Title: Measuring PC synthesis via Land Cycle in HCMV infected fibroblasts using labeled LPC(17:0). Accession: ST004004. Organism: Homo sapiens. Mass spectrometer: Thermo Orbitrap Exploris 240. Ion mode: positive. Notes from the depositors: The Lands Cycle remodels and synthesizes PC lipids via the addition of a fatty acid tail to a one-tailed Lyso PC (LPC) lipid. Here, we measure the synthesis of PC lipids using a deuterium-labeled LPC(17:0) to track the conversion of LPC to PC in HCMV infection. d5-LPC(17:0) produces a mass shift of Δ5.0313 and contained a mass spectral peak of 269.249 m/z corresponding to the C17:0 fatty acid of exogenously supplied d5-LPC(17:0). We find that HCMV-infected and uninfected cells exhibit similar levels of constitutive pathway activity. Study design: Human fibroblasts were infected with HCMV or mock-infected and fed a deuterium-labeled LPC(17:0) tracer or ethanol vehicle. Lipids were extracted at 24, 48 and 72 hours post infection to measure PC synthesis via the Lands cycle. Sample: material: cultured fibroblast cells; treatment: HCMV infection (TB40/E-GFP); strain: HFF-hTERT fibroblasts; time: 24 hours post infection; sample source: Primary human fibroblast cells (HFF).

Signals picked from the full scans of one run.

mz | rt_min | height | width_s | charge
493.4082 | 18.58 | 7.4e5 | 471 | 1
398.3629 | 18.58 | 2.4e5 | 425 | -
521.3667 | 18.58 | 1.7e5 | 213 | -
278.2454 | 18.58 | 1.3e5 | 540 | -
551.3557 | 18.58 | 8.5e4 | 22 | -
514.3950 | 18.59 | 7.5e4 | 176 | -
440.3583 | 18.63 | 9.9e4 | 301 | -
377.2153 | 18.67 | 2.2e5 | 505 | -
548.3582 | 18.70 | 1.1e5 | 222 | -
629.5546 | 18.71 | 1.5e5 | 81 | -
464.3733 | 18.71 | 1.1e5 | 139 | -
521.4394 | 18.71 | 8.0e4 | 14 | -
572.4369 | 18.72 | 1.5e5 | 431 | -
498.3999 | 18.72 | 1.4e5 | 338 | -
657.5856 | 18.88 | 1.4e5 | 208 | -
488.3007 | 18.92 | 1.2e5 | 379 | -
381.2977 | 18.93 | 7.8e4 | 338 | -
520.4359 | 19.14 | 2.1e5 | 371 | -
572.4885 | 19.14 | 1.3e5 | 287 | -
630.4788 | 19.14 | 1.2e5 | 336 | -
507.3655 | 19.33 | 6.8e4 | 246 | -
410.3478 | 19.36 | 7.6e4 | 162 | -
594.1606 | 19.60 | 1.8e5 | 3 | -
467.1651 | 19.66 | 1.2e5 | 364 | -
423.2139 | 19.71 | 4.6e5 | 528 | -
274.2740 | 19.77 | 1.2e5 | 460 | -
591.4595 | 19.83 | 3.6e5 | 564 | -
535.3968 | 19.83 | 2.8e5 | 563 | -
764.5744 | 19.83 | 2.5e5 | 211 | -
628.5511 | 19.84 | 3.9e5 | 410 | -
479.3925 | 19.84 | 2.0e5 | 197 | -
601.5231 | 19.84 | 1.3e5 | 205 | 1
750.5588 | 19.84 | 8.5e4 | 12 | -
934.8791 | 19.84 | 7.2e4 | 8 | -
358.3681 | 19.87 | 1.1e5 | 395 | -
594.1607 | 19.94 | 1.2e5 | 3 | -
536.4002 | 20.13 | 1.0e5 | 474 | -
209.2012 | 20.15 | 7.5e4 | 270 | -
620.4941 | 20.19 | 9.9e4 | 483 | -
461.3093 | 20.19 | 9.1e4 | 59 | -
424.2175 | 20.25 | 1.3e5 | 441 | -
981.8672 | 20.64 | 1.0e5 | 4 | -
983.8823 | 20.64 | 9.5e4 | 4 | -
728.6671 | 20.64 | 6.8e4 | 19 | -
647.5222 | 20.88 | 1.2e5 | 552 | -
414.2701 | 21.00 | 2.0e5 | 569 | -
484.3844 | 21.04 | 1.3e5 | 461 | -
399.3664 | 21.17 | 7.0e4 | 36 | -
563.4285 | 21.36 | 3.9e5 | 579 | -
535.1526 | 21.37 | 8.2e4 | 76 | -
564.4317 | 21.42 | 1.5e5 | 535 | -
409.1622 | 21.55 | 1.9e5 | 442 | -
478.3891 | 21.62 | 5.8e5 | 429 | -
506.4204 | 21.62 | 7.2e4 | 25 | -
413.2663 | 21.65 | 7.2e5 | 582 | -
619.4908 | 21.66 | 2.4e5 | 560 | -
382.1708 | 21.66 | 1.6e5 | 387 | -
363.1568 | 21.67 | 1.3e5 | 547 | -
959.8827 | 21.70 | 8.4e4 | 12 | -
341.2687 | 21.72 | 8.3e4 | 105 | -
932.8637 | 21.73 | 7.7e4 | 4 | -
660.4893 | 21.78 | 9.9e4 | 431 | -
674.5052 | 21.78 | 8.6e4 | 108 | -
474.0711 | 21.79 | 9.8e4 | 211 | -
704.5155 | 21.80 | 7.7e4 | 43 | 1
446.2902 | 21.83 | 7.9e4 | 10 | -
435.3218 | 21.83 | 7.5e4 | 14 | -
520.3333 | 21.85 | 1.3e5 | 4 | 1
564.3590 | 21.86 | 1.1e5 | 5 | -
310.0086 | 21.86 | 8.6e4 | 20 | -
594.1609 | 21.87 | 3.8e5 | 3 | 1
599.1162 | 21.87 | 2.1e5 | 3 | -
445.2334 | 21.87 | 1.8e5 | 7 | 1
577.1341 | 21.87 | 1.5e5 | 4 | -
760.5854 | 21.87 | 1.4e5 | 4 | -
295.9566 | 21.87 | 1.2e5 | 127 | -
608.3852 | 21.87 | 7.1e4 | 5 | -
415.1520 | 21.88 | 6.6e4 | 28 | -
579.4024 | 21.91 | 6.7e4 | 16 | -
420.8852 | 21.92 | 9.8e4 | 15 | -
397.1414 | 21.92 | 8.2e4 | 13 | -
488.8728 | 21.92 | 8.1e4 | 13 | -
497.3819 | 21.93 | 9.5e4 | 11 | 1
608.8773 | 21.94 | 1.1e5 | 12 | -
472.9021 | 21.95 | 7.5e4 | 16 | -
556.8604 | 21.95 | 7.1e4 | 14 | -
770.8515 | 21.96 | 2.5e5 | 9 | -
838.8388 | 21.96 | 1.6e5 | 10 | 1
362.9265 | 21.96 | 1.6e5 | 14 | -
692.8353 | 21.96 | 1.2e5 | 12 | -
760.8226 | 21.96 | 9.8e4 | 11 | -
702.8641 | 21.97 | 2.8e5 | 10 | -
424.8971 | 21.97 | 7.1e4 | 18 | -
430.9139 | 21.98 | 4.6e5 | 13 | 1
226.9515 | 21.98 | 4.1e5 | 14 | -
566.8889 | 21.98 | 3.2e5 | 10 | 1
634.8765 | 21.98 | 2.2e5 | 11 | 1
906.8254 | 21.98 | 8.4e4 | 8 | -
540.8895 | 21.98 | 7.8e4 | 14 | -
624.8480 | 21.98 | 7.3e4 | 13 | -
498.9014 | 21.99 | 3.0e5 | 11 | 1
696.8469 | 21.99 | 6.6e4 | 11 | -
379.1308 | 22.05 | 7.5e4 | 19 | -
760.5857 | 22.39 | 6.9e5 | 8 | 1
746.5702 | 22.39 | 2.7e5 | 9 | 1
786.6013 | 22.39 | 2.7e5 | 10 | 1
774.6013 | 22.39 | 2.6e5 | 8 | 1
765.6171 | 22.39 | 2.6e5 | 8 | 1
732.5543 | 22.39 | 2.4e5 | 10 | 1
779.6327 | 22.39 | 2.4e5 | 9 | 1
758.5702 | 22.39 | 1.8e5 | 10 | 1
788.6167 | 22.39 | 1.6e5 | 11 | 1
703.5753 | 22.39 | 1.3e5 | 8 | 1
772.5857 | 22.39 | 1.3e5 | 10 | 1
594.1609 | 22.39 | 1.1e5 | 10 | 1
751.6015 | 22.39 | 1.0e5 | 3 | 1
734.5701 | 22.39 | 8.6e4 | 10 | 1
744.5545 | 22.39 | 6.8e4 | 9 | -
718.5381 | 22.39 | 6.6e4 | 7 | 1
515.3869 | 22.42 | 1.2e5 | 4 | 1
214.9176 | 23.40 | 8.3e4 | 99 | -
350.8925 | 23.54 | 7.9e4 | 132 | -
282.9050 | 23.65 | 9.1e4 | 91 | -
274.2741 | 26.51 | 1.2e5 | 11 | 1
489.2247 | 26.53 | 1.7e5 | 85 | 1
484.2691 | 26.54 | 2.1e5 | 83 | 1
277.1798 | 26.55 | 7.4e4 | 23 | -
209.1172 | 26.57 | 1.9e5 | 88 | 1
358.2013 | 26.58 | 4.1e5 | 87 | 1
221.1172 | 26.58 | 9.1e4 | 23 | -
464.2641 | 26.58 | 6.6e4 | 66 | 1
448.2693 | 26.61 | 7.2e4 | 10 | -
704.5156 | 26.61 | 6.7e4 | 9 | 1
423.2139 | 26.62 | 2.0e5 | 81 | 1
466.2587 | 26.62 | 1.6e5 | 21 | -
572.4367 | 26.62 | 1.2e5 | 16 | -
562.4100 | 26.62 | 6.8e4 | 12 | -
418.2588 | 26.63 | 3.1e5 | 20 | 1
478.3163 | 26.63 | 3.1e5 | 16 | 1
483.2716 | 26.63 | 1.6e5 | 16 | -
502.3527 | 26.63 | 1.3e5 | 8 | -
616.4629 | 26.63 | 1.3e5 | 14 | 1
660.4892 | 26.63 | 1.0e5 | 13 | -
892.5417 | 26.63 | 7.4e4 | 10 | -
550.3528 | 26.64 | 6.7e4 | 14 | -
471.2141 | 26.65 | 1.1e5 | 16 | -
531.2717 | 26.66 | 8.3e4 | 16 | -
526.3162 | 26.67 | 1.5e5 | 15 | 1
630.4787 | 26.67 | 9.8e4 | 15 | 1
371.1628 | 26.67 | 7.8e4 | 12 | -
299.0617 | 26.67 | 7.2e4 | 42 | -
528.4105 | 26.68 | 1.4e5 | 16 | 1
586.4525 | 26.68 | 1.4e5 | 15 | 1
498.3999 | 26.68 | 1.3e5 | 16 | -
674.5051 | 26.68 | 8.0e4 | 16 | 1
467.2620 | 26.68 | 7.0e4 | 16 | -
484.3843 | 26.69 | 1.1e5 | 17 | 1
642.3426 | 26.69 | 8.3e4 | 15 | -
440.3582 | 26.69 | 7.5e4 | 16 | 1
595.3718 | 26.69 | 6.6e4 | 5 | 2
414.2633 | 26.70 | 8.4e4 | 7 | 1
658.5099 | 26.74 | 1.0e5 | 13 | -
504.3529 | 26.74 | 9.1e4 | 11 | -
425.2143 | 26.74 | 8.1e4 | 17 | -
702.3999 | 26.74 | 7.7e4 | 10 | 1
542.4261 | 26.75 | 1.4e5 | 16 | 1
556.4418 | 26.75 | 8.2e4 | 15 | -
952.5779 | 26.75 | 7.5e4 | 8 | -
396.3321 | 26.75 | 7.2e4 | 15 | -
600.4679 | 26.75 | 7.0e4 | 10 | 1
403.2327 | 26.78 | 1.2e5 | 19 | 1
454.3738 | 26.78 | 9.7e4 | 13 | -
512.4156 | 26.78 | 8.8e4 | 18 | -
410.3477 | 26.78 | 7.2e4 | 18 | -
864.5258 | 26.79 | 7.6e4 | 9 | -
492.3233 | 26.79 | 7.5e4 | 10 | 1
475.2972 | 26.81 | 1.6e5 | 11 | -
497.2791 | 26.82 | 9.6e4 | 9 | 1
570.4575 | 26.84 | 1.9e5 | 13 | 1
358.3680 | 26.84 | 1.6e5 | 14 | -
500.3944 | 26.85 | 2.8e5 | 13 | 1
526.4313 | 26.85 | 1.8e5 | 14 | 1
614.4837 | 26.85 | 1.3e5 | 12 | -
628.4993 | 26.85 | 9.1e4 | 13 | 1
424.3633 | 26.86 | 7.9e4 | 11 | -
438.3789 | 26.87 | 1.2e5 | 11 | 1
540.4469 | 26.89 | 1.1e5 | 14 | -
584.4729 | 26.89 | 1.0e5 | 13 | -
482.4051 | 26.90 | 1.4e5 | 14 | -
251.0468 | 26.90 | 8.9e4 | 18 | -
395.2259 | 26.93 | 9.6e4 | 85 | -
452.3945 | 26.93 | 7.8e4 | 14 | 1
279.2486 | 26.93 | 6.6e4 | 14 | -
622.5154 | 26.96 | 9.5e4 | 7 | 1
278.2454 | 26.99 | 3.1e5 | 19 | -
496.4207 | 26.99 | 1.1e5 | 13 | -
399.3664 | 27.02 | 1.1e5 | 16 | -
313.2737 | 27.03 | 1.0e5 | 16 | 1
420.3447 | 27.05 | 1.0e5 | 13 | -
353.2662 | 27.06 | 1.8e5 | 16 | -
